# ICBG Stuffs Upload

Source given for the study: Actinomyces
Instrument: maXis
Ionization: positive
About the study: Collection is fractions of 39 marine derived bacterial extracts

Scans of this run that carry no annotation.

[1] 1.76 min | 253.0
mz,intensity
198.9,999
234.9,542
180.9,472
216.9,442
199.9,334
200.9,301
252.9,286
181.9,282
208.9,249
156.5,230
144.9,227
140.9,223
235.9,219
253.0,219
132.9,208
197.5,204
163.4,200
215.9,193
97.3,189
186.4,189
173.0,186
174.0,186

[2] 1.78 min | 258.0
mz,intensity
198.9,999
200.9,633
234.9,589
201.9,562
116.0,526
177.4,526
116.8,490
199.9,482
218.9,482
252.9,428
183.0,419
202.9,410
236.9,410
182.9,401
70.5,392
210.9,392
212.9,392
52.8,375
124.2,375
208.9,375
216.9,366
128.1,357

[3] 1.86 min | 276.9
mz,intensity
134.9,999
235.0,868
213.9,598
230.9,598
151.4,541
147.0,532
220.0,523
62.5,514
181.0,514
168.9,504
196.0,458
238.9,458
200.9,448
208.4,448
153.0,439
166.9,439
171.9,439
253.0,430
207.9,411
209.0,411
216.9,401
212.9,392

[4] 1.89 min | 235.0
mz,intensity
216.9,999
218.9,640
180.9,528
198.9,500
134.5,408
217.9,401
160.9,359
201.9,345
73.7,331
89.8,331
200.9,331
179.8,317
182.9,317
209.4,317
219.0,317
157.0,310
165.1,310
185.9,310
212.9,310
45.0,302
166.0,302
186.9,302

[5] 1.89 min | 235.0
mz,intensity
198.9,999
234.9,912
180.9,645
216.9,589
157.0,492
178.9,425
168.9,338
169.9,328
167.9,318
181.0,318
192.0,318
70.1,302
173.0,297
150.9,287
180.0,287
201.9,287
175.5,282
94.4,277
173.9,277
217.9,277
171.0,271
69.5,266

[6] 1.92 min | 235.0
mz,intensity
216.9,999
235.0,691
217.0,571
198.9,497
200.9,440
178.9,417
215.0,394
203.9,388
186.9,371
232.9,371
211.0,348
134.5,342
158.9,337
168.9,320
205.9,314
121.9,308
87.1,303
157.0,297
187.1,291
193.0,291
180.9,285
130.9,280

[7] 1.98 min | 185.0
mz,intensity
143.0,999
134.0,671
125.0,602
116.0,598
107.0,495
134.5,411
135.0,338
59.3,313
57.5,304
116.5,304
98.0,289
139.0,274
175.0,274
173.0,269
89.0,264
162.9,264
81.7,260
99.0,245
120.9,235
141.0,235
116.9,230
146.5,230

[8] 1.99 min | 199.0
mz,intensity
175.0,999
157.0,618
139.0,523
141.0,343
177.0,339
159.0,330
120.9,279
129.0,261
62.0,257
75.9,253
109.0,236
141.0,232
154.1,227
169.0,227
134.9,223
193.0,223
92.8,219
151.0,214
157.0,214
171.0,210
59.1,197
151.0,197

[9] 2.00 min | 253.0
mz,intensity
234.9,999
198.9,581
216.9,438
180.9,343
199.9,318
217.9,298
158.9,286
252.9,243
200.9,235
234.8,175
116.5,160
249.9,146
105.9,140
182.9,140
199.0,140
218.9,137
110.0,135
168.9,135
175.1,135
207.0,135
98.0,129
179.1,129

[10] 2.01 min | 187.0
mz,intensity
134.9,999
135.0,500
153.0,488
134.0,423
134.5,364
125.0,329
100.0,317
157.0,317
99.0,311
108.0,300
98.5,294
166.5,270
107.0,259
143.0,253
144.0,247
136.9,235
118.0,223
120.9,223
123.0,217
175.0,217
98.0,212
74.6,194

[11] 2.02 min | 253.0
mz,intensity
216.9,999
198.9,797
234.9,519
175.0,423
253.0,391
86.2,242
125.0,231
200.9,220
110.2,213
65.2,210
45.2,203
199.9,203
71.2,192
168.9,192
200.9,188
147.8,185
238.9,178
157.0,174
181.9,174
50.0,171
176.9,171
180.9,164

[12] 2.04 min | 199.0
mz,intensity
157.0,999
121.0,759
175.0,708
116.9,538
159.0,506
193.0,500
144.5,379
139.0,373
130.0,367
158.0,354
77.0,335
67.6,316
101.7,316
166.3,316
89.3,310
114.8,297
152.9,297
56.0,278
120.9,272
140.9,272
176.0,272
140.0,253

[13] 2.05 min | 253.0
mz,intensity
235.0,999
198.9,572
216.9,310
252.9,310
236.9,233
180.9,230
218.9,173
208.9,171
218.9,168
127.9,166
157.0,155
253.0,155
191.9,153
235.9,150
212.5,142
121.0,137
148.0,137
50.0,135
57.1,127
166.0,127
183.9,127
200.9,127

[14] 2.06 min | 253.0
mz,intensity
234.9,999
198.9,904
216.9,282
252.9,262
236.9,235
239.9,207
155.0,197
199.9,197
150.2,194
174.4,194
234.2,190
153.0,187
55.7,180
78.6,180
181.9,180
218.9,173
170.4,170
221.9,170
61.9,166
154.9,166
186.9,166
202.5,166

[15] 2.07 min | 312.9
mz,intensity
276.9,999
294.9,915
258.9,548
260.9,397
103.8,385
220.8,385
250.9,385
195.4,379
271.9,361
270.9,349
200.9,337
296.9,325
234.4,307
101.1,301
224.9,289
237.9,289
216.4,283
295.0,283
61.3,271
76.4,271
204.9,271
242.9,271

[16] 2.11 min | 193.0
mz,intensity
134.9,999
116.9,567
141.0,386
152.9,350
143.9,333
64.1,321
136.9,315
171.0,315
96.4,304
147.0,292
117.9,286
152.8,275
146.1,269
165.0,269
153.9,263
157.0,263
54.4,251
155.9,228
159.0,222
144.0,216
113.6,205
149.2,199

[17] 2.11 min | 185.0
mz,intensity
134.0,999
125.0,716
153.0,506
139.0,493
143.0,415
175.0,379
171.0,324
109.0,319
155.0,283
65.6,274
126.0,269
125.0,265
121.0,260
131.1,255
173.0,251
98.0,246
116.0,246
59.7,233
157.0,233
164.5,233
88.9,228
98.0,228

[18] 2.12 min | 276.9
mz,intensity
198.9,999
235.0,765
243.0,648
194.9,584
194.9,574
199.9,563
168.9,553
212.9,531
172.4,500
123.0,489
144.5,489
238.0,489
86.1,478
157.0,478
178.9,478
231.0,478
180.9,468
150.9,446
162.9,446
213.9,446
145.0,425
172.1,425

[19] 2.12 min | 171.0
mz,intensity
134.9,999
116.9,867
153.0,728
143.5,542
98.0,488
143.0,387
61.1,380
116.5,380
116.0,364
125.0,364
54.5,349
141.2,325
56.1,310
134.0,232
153.0,209
117.0,139
144.0,85
68.3,39

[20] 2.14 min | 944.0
mz,intensity
944.0,999
469.4,343
846.7,253
944.1,239
291.4,231
646.8,224
734.7,194
785.0,164
882.5,149
688.4,127
635.8,119
297.8,104
813.0,89
390.5,75
324.0,37

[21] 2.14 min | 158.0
mz,intensity
134.0,999
125.0,594
116.0,552
98.0,536
134.5,342
143.0,300
120.9,289
125.5,289
76.1,273
96.2,273
116.0,273
116.5,258
133.9,247
98.5,237
143.0,237
148.0,237
107.0,226
116.9,221
117.9,221
134.9,221
143.5,195
89.0,189

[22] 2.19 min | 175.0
mz,intensity
175.0,999
157.0,864
139.0,386
120.9,338
164.0,309
134.0,299
116.0,290
62.3,285
134.5,285
159.0,285
101.0,265
159.0,256
160.6,256
66.6,246
124.0,246
143.5,246
129.2,241
141.0,241
98.0,232
134.7,232
119.4,217
121.0,212

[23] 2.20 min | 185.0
mz,intensity
98.0,999
125.0,841
116.9,571
143.0,541
107.0,418
89.0,369
126.5,350
116.0,335
121.0,335
134.9,335
89.9,295
125.0,280
107.5,276
125.5,276
134.0,266
173.0,256
175.0,256
120.3,251
177.0,251
115.0,246
135.0,246
52.7,231

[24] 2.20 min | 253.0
mz,intensity
234.9,999
198.9,950
216.9,438
182.9,215
252.9,210
186.9,193
79.0,161
46.2,148
221.9,148
210.5,141
186.0,139
165.4,129
104.5,126
143.4,124
236.0,124
180.9,121
157.0,119
170.5,119
183.9,119
234.9,119
172.9,116
237.0,116

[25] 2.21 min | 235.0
mz,intensity
235.0,999
216.9,368
180.9,269
175.0,264
98.1,250
134.9,250
171.0,245
157.0,231
186.9,231
122.9,217
183.4,217
185.9,217
208.9,217
140.1,212
154.9,212
168.3,212
168.9,207
183.0,207
211.9,207
138.9,203
182.8,203
150.9,198

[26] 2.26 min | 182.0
mz,intensity
134.0,999
98.0,863
143.0,798
116.0,650
116.9,449
125.0,367
159.9,360
107.0,343
136.9,325
124.8,319
142.0,296
146.0,296
133.5,284
88.9,266
138.9,260
157.0,254
98.0,230
173.0,230
100.9,225
114.0,130
155.9,118
134.1,83

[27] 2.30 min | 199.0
mz,intensity
175.0,999
157.0,993
141.0,497
138.9,381
154.3,335
191.9,335
113.8,329
193.0,318
59.4,289
74.6,260
157.0,260
177.0,260
162.9,254
144.9,248
157.5,231
87.3,225
121.0,225
128.9,225
134.9,225
55.9,219
91.8,219
122.9,214

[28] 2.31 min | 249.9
mz,intensity
234.9,999
216.9,470
99.6,333
198.9,317
151.1,285
170.1,285
180.9,285
192.9,275
235.0,270
181.9,259
230.9,259
116.9,243
211.9,238
132.9,211
185.8,206
85.2,196
191.0,196
234.0,196
194.9,180
139.0,169
134.9,164
105.9,159

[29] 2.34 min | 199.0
mz,intensity
175.0,999
139.0,695
157.0,486
121.0,306
177.0,290
122.9,286
159.0,239
141.0,231
134.9,193
153.0,180
176.0,154
158.0,111
142.9,94
139.9,93
132.0,92
109.6,86
116.9,81
193.0,72
91.4,66
187.8,62
75.8,60
111.0,60

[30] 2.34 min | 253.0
mz,intensity
234.9,999
216.9,837
198.9,373
180.9,228
199.9,220
236.9,214
212.9,206
200.9,189
157.0,187
114.1,162
223.4,154
150.9,151
200.9,145
123.0,143
193.9,143
137.9,135
217.9,129
218.9,129
79.8,126
154.0,126
156.1,126
158.9,126

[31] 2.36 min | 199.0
mz,intensity
139.0,999
157.0,783
159.0,626
175.0,506
177.0,332
85.9,294
65.0,274
52.1,236
158.0,232
58.6,220
134.9,220
195.0,216
182.9,207
178.0,203
123.0,195
72.7,187
141.0,187
155.6,187
199.1,187
74.8,182
152.9,182
94.1,170

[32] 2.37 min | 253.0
mz,intensity
216.9,999
234.9,582
198.9,363
253.0,337
180.9,273
217.9,189
200.9,179
181.9,174
199.9,174
235.9,164
214.9,148
97.1,146
104.7,143
187.0,143
179.1,138
218.9,138
111.0,128
158.9,128
126.1,125
185.9,125
218.9,125
239.9,125

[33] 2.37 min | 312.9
mz,intensity
294.9,999
258.9,993
276.9,545
290.4,401
265.9,375
213.9,361
158.9,342
232.9,342
153.0,329
291.4,329
290.9,315
277.9,309
292.5,309
235.9,302
227.9,296
301.9,296
156.9,289
259.9,283
273.4,276
278.9,276
295.9,276
232.7,256

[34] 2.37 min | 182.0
mz,intensity
143.0,999
107.0,650
134.0,502
116.0,282
164.0,282
134.9,258
140.0,249
173.0,249
59.3,239
116.9,239
127.5,234
157.0,225
175.0,220
121.0,210
125.0,210
149.0,210
89.0,196
116.5,196
98.5,191
119.0,191
120.9,186
139.0,186

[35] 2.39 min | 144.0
mz,intensity
116.9,999
70.1,983
134.0,967
125.0,872
107.0,792
98.0,777
86.6,729
98.0,729
120.9,729
125.5,714
126.0,698
98.0,650
54.1,539
134.9,523
98.3,285
109.2,285
139.9,190
107.4,143
96.1,79

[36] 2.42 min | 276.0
mz,intensity
198.9,999
234.9,749
216.9,725
242.9,491
237.9,475
253.0,475
203.9,451
191.9,443
195.9,435
135.7,427
262.4,419
152.9,411
228.9,411
122.2,403
174.9,403
266.3,403
237.0,395
238.9,387
175.0,379
144.9,370
194.9,370
205.9,362

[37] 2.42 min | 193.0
mz,intensity
134.9,999
153.4,649
176.9,515
150.9,494
116.9,453
160.9,412
133.9,381
116.9,350
170.9,350
153.0,340
171.0,288
137.0,113

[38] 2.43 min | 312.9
mz,intensity
276.9,999
294.9,490
258.9,461
312.9,455
278.9,407
245.9,341
269.9,329
282.4,323
175.0,317
261.9,317
79.6,311
260.9,311
281.9,305
297.1,299
300.4,299
291.9,293
297.9,293
295.9,287
225.9,281
238.9,281
290.9,281
137.9,269

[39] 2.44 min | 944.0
mz,intensity
944.0,999
926.8,433
736.6,422
653.9,381
676.1,350
722.8,278
932.7,278
670.7,227
801.7,206
539.3,51

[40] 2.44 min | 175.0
mz,intensity
139.0,999
157.0,930
175.0,582
141.0,365
123.0,287
134.3,278
81.8,226
134.0,226
98.0,221
124.3,221
84.3,191
99.0,191
156.5,191
158.0,191
159.0,191
120.9,187
117.0,182
136.9,178
122.9,161
148.9,139
73.8,135
88.2,96

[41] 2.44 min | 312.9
mz,intensity
294.9,999
276.9,942
258.9,427
312.9,383
260.9,358
241.9,352
299.9,339
246.9,333
239.4,327
64.2,314
263.0,314
276.9,314
295.9,314
180.9,308
126.9,302
227.9,302
253.4,302
302.9,302
108.4,289
237.9,289
300.8,289
260.9,283

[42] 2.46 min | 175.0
mz,intensity
139.0,999
175.0,931
143.0,746
116.9,650
157.0,513
120.9,486
89.0,397
116.0,397
140.0,390
134.0,383
105.5,376
108.8,376
68.9,363
141.3,356
95.8,349
128.4,342
77.7,329
141.0,329
171.0,315
141.2,308
140.9,294
159.0,287

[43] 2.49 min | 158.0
mz,intensity
125.0,999
134.0,909
143.0,574
107.0,470
116.0,416
134.0,271
136.0,258
98.0,244
135.0,244
108.0,240
116.5,240
135.0,240
118.9,235
120.9,235
99.0,221
107.7,221
116.9,190
153.0,181
138.9,176
120.9,158
97.2,149
148.9,149

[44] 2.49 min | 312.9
mz,intensity
258.9,999
236.9,702
312.9,630
193.9,540
269.9,477
96.1,468
251.9,468
156.9,450
216.9,441
282.9,441
200.1,432
248.9,423
290.9,423
192.9,414
271.9,405
244.4,396
254.9,396
294.9,378
296.9,378
164.1,369
244.9,369
277.9,369

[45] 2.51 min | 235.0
mz,intensity
235.0,999
198.9,672
216.9,496
168.9,413
208.9,294
210.9,261
134.9,208
235.0,202
148.9,195
190.0,195
152.4,192
168.3,192
104.8,182
180.9,179
139.0,175
217.9,175
139.0,169
190.9,169
62.3,162
103.7,162
186.9,162
116.9,159

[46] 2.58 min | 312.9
mz,intensity
294.9,999
312.9,509
258.9,490
276.9,484
286.9,423
238.9,374
262.9,349
306.9,337
113.0,331
234.9,313
237.9,306
270.4,306
252.9,300
228.9,288
259.9,282
192.9,276
260.9,270
255.9,264
296.9,264
209.9,257
263.9,257
202.9,245

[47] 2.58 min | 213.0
mz,intensity
134.0,999
125.0,989
107.0,461
116.0,374
155.0,338
169.0,323
108.0,312
143.0,307
109.0,297
173.0,292
200.9,292
89.0,287
157.0,282
201.4,282
100.0,277
116.9,277
118.0,266
108.4,261
116.5,261
141.0,261
212.9,256
154.9,251

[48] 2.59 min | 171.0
mz,intensity
134.0,999
153.0,436
134.9,425
98.0,390
143.0,390
116.0,350
116.1,327
120.9,316
93.9,304
67.7,293
136.9,293
107.0,281
127.9,281
134.5,270
94.4,264
85.9,253
171.0,253
135.9,235
108.0,224
116.9,224
116.5,207
63.4,178

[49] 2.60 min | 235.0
mz,intensity
198.9,999
234.9,568
216.9,528
184.0,275
211.9,271
194.9,231
144.9,226
91.9,222
180.4,222
188.9,222
202.0,222
47.2,218
154.0,218
200.9,218
117.1,213
147.1,213
180.9,213
135.0,209
214.4,209
179.6,200
222.7,200
132.9,195

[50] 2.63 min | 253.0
mz,intensity
235.0,999
216.9,688
198.9,519
180.9,461
200.9,327
183.9,292
185.6,265
173.5,250
178.8,211
235.0,204
68.0,200
185.9,196
208.9,196
235.9,192
238.9,192
111.4,184
63.6,181
186.9,181
139.0,177
214.9,177
100.4,173
204.9,173

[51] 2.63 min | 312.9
mz,intensity
276.9,999
258.9,813
294.9,614
296.9,459
274.4,410
158.9,391
259.9,391
269.9,354
236.1,329
197.2,323
263.4,316
290.9,310
270.9,298
301.4,298
128.9,292
210.9,292
279.9,292
312.9,285
278.9,279
204.9,267
273.9,261
246.9,254

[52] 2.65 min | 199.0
mz,intensity
157.0,999
139.0,789
134.9,755
159.0,478
175.0,478
176.0,327
80.2,322
52.3,273
61.0,268
122.9,263
131.0,253
157.0,239
117.0,234
151.0,224
177.0,224
134.1,219
158.0,219
174.9,214
120.4,210
193.0,210
121.0,205
141.0,205

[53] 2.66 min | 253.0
mz,intensity
234.9,999
216.9,655
201.9,246
180.9,205
87.2,179
233.9,158
150.8,145
230.9,145
181.9,137
198.9,135
200.9,135
116.7,132
101.0,129
165.9,129
185.6,129
198.0,129
56.8,122
91.1,122
54.1,119
182.9,119
199.9,119
214.9,119

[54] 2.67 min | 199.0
mz,intensity
175.0,999
139.0,856
157.0,685
159.0,615
177.0,317
134.9,308
122.9,283
141.0,250
121.0,241
193.0,198
155.0,192
48.8,168
55.2,168
172.9,165
111.7,161
138.3,158
149.9,158
150.5,158
154.0,158
177.1,152
176.0,149
176.9,149

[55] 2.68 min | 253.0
mz,intensity
198.9,999
235.0,904
216.9,414
185.9,404
200.9,390
180.9,290
95.2,271
247.9,266
59.0,262
158.9,262
231.0,257
193.9,252
238.9,252
139.0,247
175.0,243
123.0,238
167.9,238
189.1,238
193.0,233
235.9,233
240.4,233
111.4,219

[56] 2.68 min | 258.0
mz,intensity
234.9,999
161.1,608
160.9,586
235.9,576
216.9,543
258.0,543
238.9,510
218.9,500
199.9,489
208.9,489
68.1,478
83.4,478
201.9,456
253.0,456
253.9,456
255.9,456
182.4,445
255.0,445
151.0,434
158.9,423
178.1,413
150.9,402

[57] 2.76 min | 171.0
mz,intensity
134.9,999
116.9,611
143.0,430
134.0,389
135.9,361
125.0,354
107.0,347
68.2,305
116.0,298
161.0,257
98.0,215
136.9,215
171.0,201
128.4,139
117.3,55

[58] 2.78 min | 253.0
mz,intensity
234.9,999
198.9,885
216.9,416
235.9,313
180.9,284
218.9,263
176.9,238
237.0,217
253.0,213
85.8,210
157.0,199
221.9,199
236.2,199
158.9,192
132.9,188
193.9,185
140.9,181
185.6,174
212.9,174
98.3,167
103.2,167
155.9,167

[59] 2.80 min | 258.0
mz,intensity
253.0,999
200.9,598
216.9,532
168.9,500
191.9,500
234.9,434
217.9,426
125.0,410
140.9,410
239.9,410
167.9,393
166.9,360
185.9,344
254.0,344
83.8,336
248.9,336
186.9,328
183.0,319
194.9,319
121.0,311
152.9,303
168.9,295

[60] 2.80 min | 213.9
mz,intensity
107.0,999
116.9,817
125.0,666
152.9,465
98.0,402
116.5,402
120.9,390
165.0,364
143.0,358
164.9,352
196.9,346
136.9,339
153.0,339
134.0,320
134.5,320
194.9,320
52.5,308
183.9,308
139.0,289
89.0,283
165.9,283
163.9,251

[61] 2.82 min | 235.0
mz,intensity
198.9,999
234.9,875
168.9,583
155.9,452
193.9,430
168.1,416
201.0,408
165.9,394
167.4,387
182.9,387
185.9,387
197.8,379
150.9,372
159.0,357
201.4,350
139.7,343
217.0,335
139.0,328
155.0,328
176.9,328
146.9,321
180.9,321

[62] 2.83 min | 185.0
mz,intensity
134.0,999
125.0,846
143.0,815
116.0,437
134.9,405
157.0,400
157.0,342
107.0,283
171.0,274
98.0,261
134.5,261
117.5,257
121.0,252
156.9,252
147.0,248
139.0,239
125.5,234
135.5,234
122.0,216
133.9,216
89.0,211
114.0,203

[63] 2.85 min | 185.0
mz,intensity
134.0,999
107.0,592
134.9,462
173.0,454
125.0,403
105.0,368
116.0,368
139.0,345
143.0,259
98.0,239
139.0,239
98.5,235
116.5,231
140.0,231
89.0,227
90.0,223
99.0,223
125.5,215
117.0,208
126.0,208
137.0,208
48.0,200
